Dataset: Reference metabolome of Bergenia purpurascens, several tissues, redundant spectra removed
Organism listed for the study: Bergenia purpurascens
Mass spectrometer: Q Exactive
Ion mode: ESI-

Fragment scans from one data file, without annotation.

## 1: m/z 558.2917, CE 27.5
61.9883  100

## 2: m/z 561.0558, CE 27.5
99.9259  9
116.9286  100
125.0244  5
289.0722  5

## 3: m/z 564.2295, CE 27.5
61.9883  100

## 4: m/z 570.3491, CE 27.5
61.9883  100

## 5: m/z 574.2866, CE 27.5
61.9883  100

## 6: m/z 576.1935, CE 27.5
61.9883  100

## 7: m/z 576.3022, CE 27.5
61.9883  100

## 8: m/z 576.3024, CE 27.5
61.9883  100

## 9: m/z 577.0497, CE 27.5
59.0138  4
89.0244  4
96.9601  100
305.0302  5

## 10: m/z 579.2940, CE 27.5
51.9098  42
61.9883  100
70.0717  34
78.9593  68
86.0412  42
125.0965  48
244.9778  50
467.1646  51

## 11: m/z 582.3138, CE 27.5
61.9883  100

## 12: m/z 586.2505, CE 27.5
61.9883  100
